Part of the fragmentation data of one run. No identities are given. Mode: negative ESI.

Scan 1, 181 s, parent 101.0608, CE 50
91.9793:18 101.0608:100

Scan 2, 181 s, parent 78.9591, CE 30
78.9189:100 78.9591:29 79.0176:22

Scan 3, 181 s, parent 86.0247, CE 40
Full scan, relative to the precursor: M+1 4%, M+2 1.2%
85.9999:100 86.0075:28 86.0248:62

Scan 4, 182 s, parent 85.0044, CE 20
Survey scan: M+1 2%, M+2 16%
50.9724:100 66.6102:98 82.7374:95

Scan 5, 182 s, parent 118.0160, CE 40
66.0098:7 74.0248:37 90.0098:27 90.0801:4 91.0307:5 100.9261:17 108.9872:4 118.0159:100

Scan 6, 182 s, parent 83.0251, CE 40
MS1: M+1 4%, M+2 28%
52.1734:4 59.4284:4 64.9160:4 65.1585:4 66.3583:4 67.8267:5 68.0018:7 83.0252:100

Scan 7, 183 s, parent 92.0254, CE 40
65.0146:84 92.0255:100

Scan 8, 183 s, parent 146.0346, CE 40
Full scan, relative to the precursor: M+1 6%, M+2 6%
61.9884:100 66.0098:38 92.0131:7 93.0208:3 118.0161:12 119.0239:9 146.0363:28

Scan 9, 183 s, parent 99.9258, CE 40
58.8808:6 64.2901:5 79.7277:5 99.9257:100

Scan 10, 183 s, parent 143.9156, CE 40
61.9883:100 90.0098:1 99.9256:28 100.0767:2 102.0562:3 117.0103:1 117.0207:4 139.0721:1 143.9156:4

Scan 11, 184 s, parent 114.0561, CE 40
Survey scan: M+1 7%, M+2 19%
69.3755:4 78.7087:3 114.0562:100

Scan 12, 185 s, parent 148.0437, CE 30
61.9884:100 62.9854:77 66.0100:29

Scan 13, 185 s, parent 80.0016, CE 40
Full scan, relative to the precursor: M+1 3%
50.3024:2 80.0016:100

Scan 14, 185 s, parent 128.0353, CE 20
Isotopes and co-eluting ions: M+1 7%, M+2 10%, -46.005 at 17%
92.9447:1 128.0353:100

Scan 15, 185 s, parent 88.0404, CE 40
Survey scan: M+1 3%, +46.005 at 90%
60.3534:3 88.0404:100

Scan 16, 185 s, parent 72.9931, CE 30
53.7883:8 72.9932:100

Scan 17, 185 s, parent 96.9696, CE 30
78.9595:100 96.9695:75

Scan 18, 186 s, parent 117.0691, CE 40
59.0140:11 90.0099:6 99.9259:100

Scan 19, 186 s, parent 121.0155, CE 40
61.9885:8 81.9309:4 93.0205:9 94.0242:18 100.1234:4 121.0157:100

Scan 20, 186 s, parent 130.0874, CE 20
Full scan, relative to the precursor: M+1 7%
86.0248:3 130.0874:100

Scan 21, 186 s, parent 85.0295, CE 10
57.9936:46 85.0298:100

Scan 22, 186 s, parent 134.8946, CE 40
66.0098:13 92.0255:2 93.0208:8 99.9259:4 108.0317:7 134.8948:100

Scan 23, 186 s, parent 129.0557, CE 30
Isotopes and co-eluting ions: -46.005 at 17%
85.0297:31 129.0558:100

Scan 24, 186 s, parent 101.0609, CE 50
59.0139:29 101.0610:100

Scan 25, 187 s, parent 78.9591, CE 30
55.3140:21 74.5641:18 78.9592:100

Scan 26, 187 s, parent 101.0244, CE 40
60.9432:45 101.0250:100

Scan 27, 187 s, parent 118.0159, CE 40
66.0098:10 74.0248:59 90.0097:35 100.9262:17 118.0158:100

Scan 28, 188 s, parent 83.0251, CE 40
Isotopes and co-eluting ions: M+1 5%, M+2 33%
80.4976:4 83.0251:100

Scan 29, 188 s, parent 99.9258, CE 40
56.8968:5 62.9597:6 80.9266:7 99.9258:100

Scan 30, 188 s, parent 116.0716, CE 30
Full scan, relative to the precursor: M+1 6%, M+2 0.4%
116.0439:1 116.0503:1 116.0718:100 116.1052:1

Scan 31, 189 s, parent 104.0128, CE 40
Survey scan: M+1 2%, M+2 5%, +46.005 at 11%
74.7089:5 88.3640:6 93.7858:6 104.0129:100

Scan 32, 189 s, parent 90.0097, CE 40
90.0099:100 90.0278:88

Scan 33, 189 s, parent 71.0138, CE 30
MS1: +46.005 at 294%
71.0140:100

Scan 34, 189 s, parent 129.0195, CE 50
52.4681:100

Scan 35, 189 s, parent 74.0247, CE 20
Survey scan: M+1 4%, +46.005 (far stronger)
57.3727:3 74.0248:100

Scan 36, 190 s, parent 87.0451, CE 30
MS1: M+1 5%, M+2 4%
69.0341:2 87.0451:100

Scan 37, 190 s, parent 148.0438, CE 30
58.0358:20 61.9885:95 62.9855:100 62.9926:44 63.9927:19

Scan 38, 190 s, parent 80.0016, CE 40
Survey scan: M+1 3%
69.0280:2 80.0016:100

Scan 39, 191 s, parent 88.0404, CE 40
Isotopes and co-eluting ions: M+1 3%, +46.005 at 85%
69.4699:3 88.0407:100

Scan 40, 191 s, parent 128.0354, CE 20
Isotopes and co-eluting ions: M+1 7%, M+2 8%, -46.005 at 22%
99.9941:5 128.0353:100

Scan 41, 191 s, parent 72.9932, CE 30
63.0728:12 72.9930:100

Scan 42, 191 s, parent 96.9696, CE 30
78.9592:100 96.9696:46

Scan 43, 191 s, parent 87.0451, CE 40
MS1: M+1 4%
53.3748:100

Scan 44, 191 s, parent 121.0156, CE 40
61.9885:8 66.0098:4 72.9186:4 75.9090:3 93.0209:4 94.0179:6 94.0244:8 121.0159:100

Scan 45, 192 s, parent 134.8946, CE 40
66.0098:9 92.0255:1 93.0207:4 99.9258:5 108.0317:4 134.8947:100

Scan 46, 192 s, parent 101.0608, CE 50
59.0140:16 101.0611:100

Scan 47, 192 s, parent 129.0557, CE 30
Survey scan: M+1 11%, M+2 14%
85.0293:45 129.0559:100

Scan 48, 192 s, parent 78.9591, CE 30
54.5007:16 72.6373:15 78.9593:100

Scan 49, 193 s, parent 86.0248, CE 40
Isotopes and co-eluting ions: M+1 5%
75.2099:30 86.0250:100

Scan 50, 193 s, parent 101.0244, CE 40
100.9262:18 100.9339:19 100.9462:100 101.0250:13 101.0610:98

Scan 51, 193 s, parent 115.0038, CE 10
114.0563:1 114.9209:1 114.9347:4 115.0206:2 115.0320:1 115.0597:100 115.0925:1

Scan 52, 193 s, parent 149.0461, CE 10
50.0333:5 54.0777:6 61.9885:20 63.9185:5 63.9928:20 75.0088:11 149.0466:100

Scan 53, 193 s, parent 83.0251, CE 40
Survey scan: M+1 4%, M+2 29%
57.1387:6 83.0251:100

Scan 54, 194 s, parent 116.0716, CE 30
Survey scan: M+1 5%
115.9209:1 116.0498:1 116.0718:100 116.0933:1 116.1053:1

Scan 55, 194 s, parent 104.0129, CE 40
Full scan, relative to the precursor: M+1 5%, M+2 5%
61.9885:16 64.3941:6 67.9611:6 72.1866:5 104.0128:100

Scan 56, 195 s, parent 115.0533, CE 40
67.0384:100 69.0541:82 87.0282:93

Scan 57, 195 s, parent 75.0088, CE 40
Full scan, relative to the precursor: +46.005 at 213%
65.7553:7 75.0089:100

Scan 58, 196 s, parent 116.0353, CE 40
99.9258:100 116.0351:39

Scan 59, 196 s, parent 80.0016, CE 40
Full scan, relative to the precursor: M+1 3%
69.1336:2 80.0016:100

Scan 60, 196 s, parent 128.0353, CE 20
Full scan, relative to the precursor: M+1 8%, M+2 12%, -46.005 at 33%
127.5831:1 127.8974:3 128.0355:100 128.0711:2

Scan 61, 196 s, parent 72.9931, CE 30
72.9932:81 73.0296:100

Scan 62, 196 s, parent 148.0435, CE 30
61.9886:100 62.9857:71 103.9572:23

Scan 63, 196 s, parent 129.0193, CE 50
68.3554:100 75.4515:94

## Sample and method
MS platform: Thermo Orbitrap Exploris 120
Run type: pooled QC
Sample: material: Tumor cells; chromatography: HILIC; Atlantis Premier BEH Z-HILIC Column (2.1 × 100 mm, 1.7 μm)
Dataset: Metabolic Flux Analysis of Glycolysis and the Pentose Phosphate Pathway Using U-¹³C-Glucose Stable Isotope Tracing in Wild-type and sgTIGAR HT-29 Cl.16E Cells
